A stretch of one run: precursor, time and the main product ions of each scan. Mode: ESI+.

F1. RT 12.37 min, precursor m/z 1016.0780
TALL: 480.5104 508.5421 536.5728 537.5748
MEDIUM: 112.0527 125.0783 131.0709 132.1039 136.0165 149.0905 247.0050 339.2790 395.2411 410.4936 454.4936 464.4684 481.5197 482.5277 494.5425 495.5671 507.5186 509.5443 510.5568 522.5481 522.6074 523.5978 524.5974 530.5120 535.4453 536.6389 537.6462 538.5840 539.6439 620.5991 881.9424 1013.9026

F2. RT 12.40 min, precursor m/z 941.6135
TALL: 313.2714 339.2986 340.2947 466.5312 494.5257 494.5675 941.6183
MEDIUM: 105.0881 117.1020 131.0666 162.1185 182.0134 227.2032 265.2603 269.9788 314.2771 331.2180 369.9413 385.3419 448.4505 454.4945 495.5620 496.5705 501.4728 536.5723 543.3965 575.5172 577.5198 578.5214 579.5224 590.2535 590.5578 676.3919 881.7433 883.7645 939.7739

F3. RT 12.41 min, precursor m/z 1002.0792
TALL: 466.5322 467.5389 494.5287 494.5655 495.5321 495.5631 508.5470 509.5446 522.5516 522.5949 523.5972
MEDIUM: 124.0845 178.1535 185.1322 231.7831 359.0346 423.1277 454.4987 466.3820 468.5423 469.3186 469.5243 482.5231 493.5409 506.5002 510.5691 511.5725 524.5724 536.5740 615.4857 657.5313 659.3574 825.7239 835.6929 941.6110 998.7164

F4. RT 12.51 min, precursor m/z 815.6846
TALL: 184.0724 264.2666 616.5997
MEDIUM: 79.9334 80.9300 93.0673 125.0880 153.1005 181.0359 184.2138 185.0796 211.2040 252.2657 254.1768 265.2717 270.1814 282.2731 283.0579 313.2829 337.2470 339.2432 370.3646 480.5133 494.5580 508.5392 536.5679 604.5999 617.6006 618.6186 628.5291 634.6113 635.6179 636.5982 796.6579 813.6852 813.7294

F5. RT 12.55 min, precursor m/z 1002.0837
TALL: 466.5399 480.5138 494.5642 495.5641 496.5728 508.5476 522.5951 523.5960
MEDIUM: 109.0728 126.0636 143.0803 343.0297 354.1523 355.0919 381.1445 390.1304 430.0966 467.5457 468.5472 496.0232 496.5401 500.4425 504.5152 509.5453 519.6334 520.4992 520.5854 522.5129 524.5293 524.6055 604.5250 647.6266 662.6511 667.1926 784.5719 941.6128

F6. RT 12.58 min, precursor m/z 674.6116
TALL: 535.4689 672.6249 674.6094
MEDIUM: 91.0403 123.1171 128.1569 130.0836 133.0844 141.0499 153.0248 165.1094 166.0981 180.1337 195.1357 241.1804 264.2605 265.2614 282.2803 296.2729 311.2559 332.3419 351.2108 362.2448 392.2852 410.4237 424.4143 439.4808 464.4370 470.4107 480.5116 491.3902 494.5581 501.5195 509.5677 616.5736 671.6124

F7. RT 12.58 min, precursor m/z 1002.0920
TALL: 494.5660 495.5704 508.5435 509.5511 522.5971
MEDIUM: 125.0813 148.0890 175.1345 176.0802 282.0499 344.0135 352.1054 366.3956 426.5178 435.1783 464.3000 466.5348 467.5094 467.5413 477.3299 480.5141 495.2634 497.5742 503.4863 510.5638 521.4962 523.5970 524.5338 524.5866 524.6664 573.3502 603.5579 638.5181 866.5120 999.5826 1000.5742

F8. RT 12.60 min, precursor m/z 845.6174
TALL: 184.0737 264.2650 282.2819 297.0968 480.5122 648.6324 666.6411 684.6535 685.6575 845.6106
MEDIUM: 45.9456 109.1039 124.0886 125.0812 227.2006 263.2320 265.2469 279.0876 283.2628 300.1034 302.9234 349.2017 368.3995 384.3824 471.3982 494.5637 495.5647 536.5251 549.4800 606.5607 649.6576 666.3249 667.6472 777.5717 842.8425 843.8376

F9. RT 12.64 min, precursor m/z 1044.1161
TALL: 508.5447 509.5461 536.5764 537.5837
MEDIUM: 99.0816 124.0870 190.0989 403.3458 405.9289 418.3458 453.1784 454.4488 454.5056 467.5385 480.5206 481.5132 483.8874 495.5863 508.2674 510.2770 510.5565 511.5427 534.5510 535.2635 536.6718 537.8743 538.5851 538.6204 538.6588 550.5384 564.6033 565.6171 631.6368 644.6141 879.7276 881.7510

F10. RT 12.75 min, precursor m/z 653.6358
TALL: 252.2700 264.2697
MEDIUM: 93.0717 109.1022 110.1095 113.0660 133.0985 144.1026 148.0886 163.0905 187.0425 247.2540 262.2629 262.2887 265.2742 265.3268 282.2790 283.2811 286.0070 292.3008 299.0997 329.2046 389.3114 433.5016 482.5394 510.4634 536.5847 546.3279 604.5902 616.6019 632.6368 634.6409 649.8411 650.5051 650.6573 651.5374

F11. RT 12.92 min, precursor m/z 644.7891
TALL: 133.1378 173.1088 177.7962 255.3125 280.3502 502.7159 518.0675 533.5443 612.7722 641.7251 642.7928 644.7921
MEDIUM: 122.1211 124.1264 136.1159 137.1244 143.1278 214.1732 249.2066 263.2042 289.2715 291.2733 351.3267 360.3724 391.3749 510.6982 511.7021 563.6699 597.6761 610.7681 627.8318 629.8161 642.7092 642.8704

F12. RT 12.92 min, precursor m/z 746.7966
TALL: 184.1292 603.7167 605.7277
MEDIUM: 83.1081 86.1201 108.1170 113.1291 160.1283 185.1287 193.1366 200.2240 208.1698 230.2092 239.2672 252.2382 265.2822 311.3864 317.2736 466.6743 467.6732 482.6645 489.4892 494.7155 508.6857 536.7303 558.7153 560.6860 576.6916 603.5845 603.9527 604.7151 605.5906 606.7409 627.8170 744.8321 745.0557

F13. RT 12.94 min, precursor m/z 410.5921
TALL: 93.0931 95.1104 109.1298 124.1370 133.1441 135.1498 145.1440 158.1995 163.1989 174.1139 182.2072 190.1496 192.7713 195.2303 210.1875 212.1376 216.2343 226.1091 275.2361 286.3191 287.6831 302.3624 303.2711 307.3261 325.2614 341.1374 359.4354 362.3549 365.3509 378.4542 391.4794

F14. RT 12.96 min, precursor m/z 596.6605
TALL: 264.3062 265.3122 282.3191
MEDIUM: 95.1019 109.1133 124.0961 127.1329 149.1528 166.8746 205.1313 205.2366 230.1734 247.2061 252.3056 255.3215 282.3530 284.3182 286.3431 301.3669 309.3357 313.3837 315.1211 315.2834 321.2202 326.4000 339.2892 347.3004 362.3948 369.4069 391.3809 473.3713 508.6054 536.6516 537.6561 558.6310 594.6047

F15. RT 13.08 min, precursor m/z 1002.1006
TALL: 466.5340 494.5666 495.5660
MEDIUM: 272.1915 463.2988 467.5364 468.5203 492.5407 496.5646 508.5542 520.5107 560.5112
SHORT: 164.0123 176.1191 227.1940 247.2026 252.2699 282.2804 287.1664 295.1780 395.0249 397.6963 407.2270 415.3906 461.3623 463.1555 465.3286 491.3798 494.6924 520.5567 522.5541 523.5953 533.4387 538.5378 591.4764 835.6476

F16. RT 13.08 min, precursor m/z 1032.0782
TALL: 494.5655 495.5692
MEDIUM: 496.5626 508.5400 522.5929 523.5975 524.5728
SHORT: 102.0758 111.0390 128.0777 174.1016 184.0710 233.1319 249.0908 265.2261 268.2019 273.0941 319.1637 409.2593 437.2527 459.2707 466.5261 482.5172 494.3431 495.3469 495.6588 509.5417 520.5080 524.5903 524.6605 560.4980 562.5002 576.4653 800.6253 897.7482 1029.9188

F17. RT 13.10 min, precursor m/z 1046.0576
TALL: 520.5118 521.5149
MEDIUM: 264.2680 502.4974 508.5462 509.5505 510.5606 520.5817 522.5141 536.5803 537.5839 538.5210
SHORT: 123.1215 265.2756 282.2792 312.7131 338.1910 349.7335 392.1711 490.4950 503.5056 510.7148 518.9407 522.0699 536.5119 539.5244 543.4545

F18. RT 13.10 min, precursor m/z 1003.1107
TALL: 466.5369 494.5663 495.5710
MEDIUM: 467.5341 468.5202 482.5347 496.5695 520.5101
SHORT: 125.0813 127.1373 173.1514 184.0770 282.2804 314.2441 368.0604 431.0746 460.3806 461.1359 465.2383 465.3200 469.4026 492.5455 493.5431 494.5135 494.6654 497.5788 498.5769 508.5474 521.5069 536.4935 536.5877 544.9245 560.4968 660.6728 727.4772 879.4982

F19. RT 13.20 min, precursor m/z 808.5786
TALL: 184.0716
MEDIUM: 120.9656 125.0018 130.0987 137.8285 146.9780 167.1221 185.0788 188.0972 202.0461 207.9947 208.0721 227.1964 272.1469 301.1384 379.2198 463.2397 466.5378 494.5700 509.5433 522.5968 551.5001 552.5050 560.4825 604.5391 623.4880 625.5109 627.5320 628.5127 668.6118 749.5089 750.5173 750.5799 751.5228 806.5695 808.5791

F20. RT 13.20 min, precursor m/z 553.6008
TALL: 508.5429 509.5428
MEDIUM: 101.0678 133.0813 134.0899 163.0687 193.1249 200.0787 207.1642 218.9843 225.1665 249.1779 256.2595 267.1214 270.2709 271.2699 303.1813 309.0834 311.2890 321.1688 346.3122 352.1592 359.0263 359.1355 421.2439 454.2393 500.9912 505.4191 508.2653 509.6600 510.5526 511.5510 521.5852 550.7040 551.5901 551.6376

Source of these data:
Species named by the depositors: Pseudomonas aeruginosa group
Mass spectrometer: maXis
Sample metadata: setting: pH 8; material: sputum culture in artificial CF medium
Dataset: WinCF pH Experiments
MassIVE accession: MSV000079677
